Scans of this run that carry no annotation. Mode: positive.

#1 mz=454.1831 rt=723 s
peak_mz <- c(390.112, 373.101, 405.091, 341.129, 388.115, 439.067, 355.091, 389.116, 309.138, 346.077, 374.101, 391.110, 375.102, 387.081)
int <- c(1.00, 0.57, 0.51, 0.33, 0.31, 0.28, 0.27, 0.26, 0.24, 0.21, 0.21, 0.18, 0.17, 0.16)

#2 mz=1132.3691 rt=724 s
peak_mz <- c(388.112, 389.112, 250.078, 454.088, 453.081, 390.113, 452.074, 251.082, 455.086)
int <- c(1.00, 0.41, 0.18, 0.13, 0.10, 0.09, 0.06, 0.05, 0.04)

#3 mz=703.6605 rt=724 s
peak_mz <- c(251.085, 453.082, 389.115, 454.082, 250.077, 388.112, 236.062, 374.097, 252.086, 390.115)
int <- c(1.00, 0.30, 0.19, 0.15, 0.11, 0.09, 0.08, 0.07, 0.07, 0.05)

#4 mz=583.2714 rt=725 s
peak_mz <- c(251.085, 333.193, 315.182, 250.077, 252.085, 236.062, 334.195, 332.185, 249.134, 259.119, 277.129)
int <- c(1.00, 0.60, 0.32, 0.27, 0.13, 0.10, 0.07, 0.06, 0.06, 0.05, 0.04)

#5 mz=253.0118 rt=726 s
peak_mz <- c(237.062, 238.058, 171.104, 236.062, 170.097)
int <- c(1.00, 0.39, 0.07, 0.06, 0.05)

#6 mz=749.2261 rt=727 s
peak_mz <- c(265.088, 251.085, 248.062, 266.087, 250.078, 309.139, 418.159, 184.100, 419.165, 174.092, 374.108)
int <- c(1.00, 0.25, 0.18, 0.16, 0.16, 0.11, 0.10, 0.09, 0.05, 0.05, 0.04)

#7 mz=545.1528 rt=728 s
peak_mz <- c(265.088, 251.085, 236.038, 250.079, 390.128, 202.069, 433.148, 253.064, 338.178, 266.087, 419.168, 375.112, 346.077, 402.141)
int <- c(1.00, 0.81, 0.56, 0.44, 0.28, 0.28, 0.19, 0.17, 0.17, 0.16, 0.15, 0.15, 0.14, 0.13)

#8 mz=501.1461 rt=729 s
peak_mz <- c(251.085, 252.085, 250.078, 420.168, 236.062, 421.168, 419.166)
int <- c(1.00, 0.12, 0.11, 0.10, 0.08, 0.08, 0.05)

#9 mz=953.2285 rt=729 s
peak_mz <- c(388.112, 389.113, 419.167, 390.116, 557.202, 558.203, 420.168, 265.089, 251.085, 375.115, 374.108, 513.148, 404.142, 250.079)
int <- c(1.00, 0.63, 0.23, 0.16, 0.14, 0.11, 0.09, 0.09, 0.08, 0.08, 0.08, 0.06, 0.06, 0.06)

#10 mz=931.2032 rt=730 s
peak_mz <- c(453.082, 454.082, 250.077, 374.096, 389.119, 340.121, 455.081, 375.097, 390.120, 251.078, 341.123, 388.112, 308.131, 456.080)
int <- c(1.00, 0.60, 0.46, 0.31, 0.29, 0.25, 0.23, 0.17, 0.16, 0.12, 0.10, 0.08, 0.06, 0.06)

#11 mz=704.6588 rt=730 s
peak_mz <- c(251.085, 252.085, 454.083, 453.082, 236.062, 250.077, 389.115, 390.115, 455.081)
int <- c(1.00, 0.15, 0.12, 0.12, 0.10, 0.06, 0.06, 0.05, 0.05)

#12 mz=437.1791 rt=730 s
peak_mz <- c(374.096, 251.085, 250.077, 236.062, 252.086)
int <- c(1.00, 0.44, 0.13, 0.10, 0.09)

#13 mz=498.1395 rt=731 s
peak_mz <- c(419.166, 375.117, 374.109, 404.143, 390.128, 403.135, 418.159, 160.112, 438.071, 265.088, 376.124, 338.178, 373.101, 326.118)
int <- c(1.00, 0.21, 0.20, 0.16, 0.14, 0.13, 0.12, 0.10, 0.09, 0.08, 0.07, 0.07, 0.05, 0.05)

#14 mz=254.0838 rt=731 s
peak_mz <- c(238.059, 254.082, 239.058, 171.105)
int <- c(1.00, 0.38, 0.30, 0.07)

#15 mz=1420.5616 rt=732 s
peak_mz <- c(388.112, 389.112, 453.082, 454.084, 250.078, 419.168, 390.114, 452.076, 455.084, 251.082)
int <- c(1.00, 0.52, 0.32, 0.20, 0.19, 0.13, 0.12, 0.09, 0.07, 0.04)

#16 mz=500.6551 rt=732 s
peak_mz <- c(251.085, 420.168, 419.166, 250.077, 375.113, 421.169, 376.119, 236.062, 391.129, 252.085, 405.145, 374.107)
int <- c(1.00, 0.38, 0.20, 0.15, 0.10, 0.09, 0.08, 0.08, 0.06, 0.06, 0.06, 0.05)

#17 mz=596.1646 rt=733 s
peak_mz <- c(419.167, 251.085, 375.116, 420.168, 404.142, 250.077, 374.109, 418.159, 390.128, 376.123, 160.112, 516.184, 403.136, 438.071)
int <- c(1.00, 0.26, 0.22, 0.21, 0.20, 0.19, 0.18, 0.15, 0.13, 0.10, 0.09, 0.07, 0.07, 0.05)

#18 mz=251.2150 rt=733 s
peak_mz <- c(236.062, 237.062, 171.104, 170.097)
int <- c(1.00, 0.16, 0.07, 0.05)

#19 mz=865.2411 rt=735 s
peak_mz <- c(453.082, 250.077, 454.083, 388.112, 389.116, 251.082, 455.081, 374.097, 340.121, 390.118, 375.096, 419.166, 249.070, 252.074)
int <- c(1.00, 0.97, 0.54, 0.44, 0.29, 0.25, 0.19, 0.16, 0.10, 0.09, 0.09, 0.08, 0.06, 0.05)

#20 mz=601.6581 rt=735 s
peak_mz <- c(250.077, 419.167, 453.082, 454.082, 251.080, 374.105, 404.142, 375.117, 403.136, 420.169, 389.119, 390.126, 418.159, 338.178)
int <- c(1.00, 0.63, 0.55, 0.19, 0.19, 0.16, 0.14, 0.14, 0.13, 0.11, 0.11, 0.10, 0.10, 0.07)

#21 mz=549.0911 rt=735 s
peak_mz <- c(485.129, 250.078, 340.121, 251.085, 486.130, 308.131, 186.092, 439.123, 341.124, 373.101, 347.094, 252.087)
int <- c(1.00, 0.42, 0.35, 0.27, 0.22, 0.11, 0.11, 0.08, 0.06, 0.06, 0.06, 0.04)

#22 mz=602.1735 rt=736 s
peak_mz <- c(250.077, 419.167, 453.082, 454.082, 251.079, 420.168, 374.105, 404.142, 375.117, 389.120, 390.126, 418.159, 455.081, 160.112)
int <- c(1.00, 0.57, 0.54, 0.24, 0.22, 0.15, 0.15, 0.14, 0.12, 0.11, 0.10, 0.08, 0.07, 0.06)

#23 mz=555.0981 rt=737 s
peak_mz <- c(491.137, 340.121, 492.138, 251.085, 308.131, 250.077, 341.124, 444.128, 373.102, 252.087)
int <- c(1.00, 0.35, 0.22, 0.16, 0.12, 0.11, 0.09, 0.09, 0.09, 0.07)

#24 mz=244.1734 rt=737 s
peak_mz <- c(169.990, 226.016, 244.173, 170.993, 208.005, 167.994, 174.131)
int <- c(1.00, 0.29, 0.25, 0.06, 0.06, 0.05, 0.05)

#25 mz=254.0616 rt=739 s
peak_mz <- c(238.058, 239.059, 171.105, 170.097)
int <- c(1.00, 0.23, 0.07, 0.04)

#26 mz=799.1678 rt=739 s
peak_mz <- c(388.112, 389.113, 250.077, 251.082)
int <- c(1.00, 0.27, 0.21, 0.05)

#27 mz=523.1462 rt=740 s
peak_mz <- c(251.085, 250.077, 252.086, 273.067, 236.062, 338.178, 253.082, 108.045)
int <- c(1.00, 0.56, 0.20, 0.19, 0.07, 0.05, 0.05, 0.05)

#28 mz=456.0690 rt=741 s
peak_mz <- c(391.113, 389.114, 390.114, 374.102, 406.093, 392.112, 375.101, 376.099, 342.130, 373.101, 309.136, 440.067, 341.127, 356.092)
int <- c(1.00, 0.65, 0.51, 0.48, 0.41, 0.31, 0.27, 0.27, 0.25, 0.25, 0.24, 0.24, 0.24, 0.21)

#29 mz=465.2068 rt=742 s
peak_mz <- c(251.085, 252.085, 250.077, 236.062, 214.097, 253.081, 357.082)
int <- c(1.00, 0.21, 0.19, 0.08, 0.06, 0.06, 0.05)

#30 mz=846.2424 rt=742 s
peak_mz <- c(348.102, 250.078, 251.085, 236.038, 419.167, 202.069, 265.088, 388.113, 253.064, 174.092, 433.146, 338.178, 249.070, 333.079)
int <- c(1.00, 0.62, 0.49, 0.37, 0.32, 0.20, 0.19, 0.18, 0.17, 0.15, 0.13, 0.12, 0.11, 0.11)

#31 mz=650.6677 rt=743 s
peak_mz <- c(250.077, 453.082, 454.082, 251.081, 186.092, 347.094, 389.120, 374.096, 455.081, 340.121, 390.120)
int <- c(1.00, 0.55, 0.26, 0.24, 0.15, 0.15, 0.10, 0.09, 0.08, 0.07, 0.04)

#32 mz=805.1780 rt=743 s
peak_mz <- c(388.112, 389.113, 250.077, 251.083, 453.082)
int <- c(1.00, 0.31, 0.15, 0.05, 0.05)

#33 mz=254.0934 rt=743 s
peak_mz <- c(238.059, 239.058, 171.105, 170.097)
int <- c(1.00, 0.30, 0.07, 0.04)

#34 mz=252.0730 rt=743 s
peak_mz <- c(236.062, 237.062, 171.105, 170.097)
int <- c(1.00, 0.29, 0.08, 0.05)

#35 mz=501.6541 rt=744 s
peak_mz <- c(251.085, 252.086, 236.062, 421.167, 250.078)
int <- c(1.00, 0.17, 0.10, 0.05, 0.04)

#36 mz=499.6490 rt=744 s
peak_mz <- c(419.167, 251.085, 420.169, 375.116, 374.109, 250.078, 404.143, 418.159, 390.128, 376.121, 438.072, 265.089, 160.113, 294.128)
int <- c(1.00, 0.56, 0.39, 0.23, 0.20, 0.16, 0.16, 0.13, 0.13, 0.13, 0.11, 0.08, 0.08, 0.07)

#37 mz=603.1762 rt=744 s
peak_mz <- c(250.077, 251.084, 420.168, 419.167, 453.082, 354.109, 454.082, 455.081, 375.114, 374.104, 390.125, 404.142, 376.121, 421.168)
int <- c(1.00, 0.55, 0.46, 0.45, 0.36, 0.35, 0.34, 0.20, 0.17, 0.16, 0.14, 0.13, 0.12, 0.10)

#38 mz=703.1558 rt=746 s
peak_mz <- c(251.085, 388.112, 389.114, 453.082, 250.077, 454.083, 390.114, 374.096, 236.062, 340.121, 308.132, 375.095)
int <- c(1.00, 0.85, 0.78, 0.67, 0.24, 0.24, 0.15, 0.13, 0.08, 0.07, 0.06, 0.04)

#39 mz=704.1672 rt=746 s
peak_mz <- c(251.085, 453.082, 389.114, 388.112, 454.083, 390.113, 250.077, 252.086, 236.062, 374.096, 455.081)
int <- c(1.00, 0.31, 0.30, 0.20, 0.19, 0.14, 0.13, 0.09, 0.08, 0.08, 0.06)

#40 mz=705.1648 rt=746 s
peak_mz <- c(251.085, 252.086, 236.062, 389.114, 390.113, 250.077, 454.083, 453.082, 455.082, 388.112, 374.097, 391.114)
int <- c(1.00, 0.32, 0.13, 0.10, 0.09, 0.07, 0.07, 0.07, 0.06, 0.05, 0.04, 0.04)

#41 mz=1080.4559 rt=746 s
peak_mz <- c(388.112, 250.077, 389.114, 453.081, 454.083, 419.167, 390.114, 251.081, 455.082, 420.167, 403.137, 249.069, 374.099, 404.141)
int <- c(1.00, 0.68, 0.54, 0.49, 0.32, 0.26, 0.21, 0.18, 0.15, 0.11, 0.11, 0.09, 0.08, 0.08)

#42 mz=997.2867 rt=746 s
peak_mz <- c(419.167, 403.136, 265.088, 438.071, 374.109, 388.113, 404.141, 375.116, 420.169, 418.159, 390.128, 250.078, 338.178, 389.114)
int <- c(1.00, 0.46, 0.39, 0.29, 0.24, 0.24, 0.23, 0.21, 0.19, 0.18, 0.14, 0.14, 0.13, 0.12)

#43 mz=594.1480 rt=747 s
peak_mz <- c(237.070, 403.136, 250.077, 251.085, 328.075, 338.178, 356.070, 350.166, 349.097, 238.070, 388.114, 500.152, 390.184, 252.086)
int <- c(1.00, 0.45, 0.33, 0.30, 0.18, 0.17, 0.11, 0.10, 0.10, 0.10, 0.08, 0.07, 0.06, 0.06)

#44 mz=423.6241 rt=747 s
peak_mz <- c(250.077, 251.083, 186.092, 347.094, 361.064, 252.085, 171.105)
int <- c(1.00, 0.27, 0.25, 0.15, 0.08, 0.07, 0.05)

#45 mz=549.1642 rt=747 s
peak_mz <- c(485.129, 250.077, 486.131, 251.085, 340.121, 347.094, 308.131, 186.092, 439.123)
int <- c(1.00, 0.29, 0.26, 0.14, 0.09, 0.08, 0.06, 0.06, 0.06)

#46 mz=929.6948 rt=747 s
peak_mz <- c(453.082, 454.082, 250.077, 389.118, 388.112, 374.096, 340.121, 455.080, 390.118, 251.079)
int <- c(1.00, 0.32, 0.29, 0.21, 0.17, 0.13, 0.10, 0.07, 0.06, 0.05)

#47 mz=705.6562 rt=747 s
peak_mz <- c(251.085, 252.086, 389.114, 455.081, 454.082, 390.113, 453.082, 236.062, 391.112, 253.082, 250.077, 388.112, 456.079, 237.062)
int <- c(1.00, 0.45, 0.14, 0.11, 0.10, 0.10, 0.10, 0.10, 0.09, 0.08, 0.07, 0.06, 0.05, 0.04)

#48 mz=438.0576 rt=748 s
peak_mz <- c(374.097, 375.097, 251.085, 326.106, 360.081, 250.078, 236.062, 252.085)
int <- c(1.00, 0.33, 0.20, 0.07, 0.07, 0.05, 0.05, 0.04)

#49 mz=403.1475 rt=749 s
peak_mz <- c(403.142, 388.112, 359.098, 389.117, 250.077, 360.101, 295.136, 324.162, 251.081, 355.144, 373.101, 331.210)
int <- c(1.00, 0.70, 0.60, 0.28, 0.14, 0.11, 0.09, 0.07, 0.05, 0.04, 0.03, 0.03)

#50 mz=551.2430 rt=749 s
peak_mz <- c(251.085, 250.077, 487.130, 405.091, 485.129, 186.092, 353.102, 252.086, 341.127, 488.130, 403.136, 486.131, 406.092, 340.121)
int <- c(1.00, 0.99, 0.80, 0.32, 0.27, 0.25, 0.21, 0.18, 0.13, 0.11, 0.11, 0.11, 0.08, 0.07)

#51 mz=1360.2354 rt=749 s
peak_mz <- c(388.112, 389.112, 390.111)
int <- c(1.00, 0.61, 0.18)

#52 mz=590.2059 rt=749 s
peak_mz <- c(251.085, 250.077, 322.106, 252.083, 236.063)
int <- c(1.00, 0.34, 0.34, 0.24, 0.08)

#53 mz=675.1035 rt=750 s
peak_mz <- c(250.078, 251.085, 347.094, 186.092, 403.136, 252.080, 236.062, 348.098, 419.166)
int <- c(1.00, 0.77, 0.18, 0.17, 0.09, 0.07, 0.07, 0.06, 0.05)

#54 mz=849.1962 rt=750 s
peak_mz <- c(250.078, 388.112, 403.136, 419.167, 348.102, 251.083, 389.114, 453.082, 420.168, 349.105, 236.038, 249.070, 404.138, 454.086)
int <- c(1.00, 0.52, 0.33, 0.32, 0.31, 0.27, 0.23, 0.18, 0.16, 0.16, 0.14, 0.14, 0.13, 0.13)

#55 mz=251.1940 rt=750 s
peak_mz <- c(236.062, 237.062, 171.104, 170.097)
int <- c(1.00, 0.14, 0.07, 0.04)

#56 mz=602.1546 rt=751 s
peak_mz <- c(250.077, 453.082, 419.167, 454.082, 251.079, 374.103, 389.120, 404.141, 375.118, 420.169, 390.125, 403.136, 455.082, 418.159)
int <- c(1.00, 0.54, 0.42, 0.22, 0.19, 0.12, 0.11, 0.10, 0.10, 0.10, 0.09, 0.07, 0.06, 0.06)

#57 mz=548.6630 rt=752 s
peak_mz <- c(485.129, 250.077, 251.085, 486.130, 340.121, 347.094, 186.092, 439.123)
int <- c(1.00, 0.35, 0.15, 0.13, 0.10, 0.09, 0.07, 0.05)

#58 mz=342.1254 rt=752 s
peak_mz <- c(323.109, 312.120, 324.103, 253.087, 313.128, 254.077, 342.128, 325.132, 326.099, 298.107, 99.047, 175.095, 314.136, 174.092)
int <- c(1.00, 0.99, 0.69, 0.60, 0.55, 0.38, 0.38, 0.28, 0.27, 0.25, 0.24, 0.21, 0.18, 0.18)

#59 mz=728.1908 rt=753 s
peak_mz <- c(250.077, 453.082, 454.082, 251.078, 455.081, 252.074, 389.117, 403.135, 390.119, 374.097, 404.138, 456.080, 419.166, 340.121)
int <- c(1.00, 0.44, 0.36, 0.32, 0.19, 0.11, 0.10, 0.08, 0.08, 0.07, 0.06, 0.06, 0.06, 0.05)

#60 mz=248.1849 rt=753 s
peak_mz <- c(169.089, 168.081, 171.092, 172.076, 185.108, 184.076, 144.081, 170.096)
int <- c(1.00, 0.71, 0.08, 0.08, 0.06, 0.06, 0.06, 0.04)

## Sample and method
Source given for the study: environmental samples
Material: fracking fluid
Method: amino acid targeted analysis
Data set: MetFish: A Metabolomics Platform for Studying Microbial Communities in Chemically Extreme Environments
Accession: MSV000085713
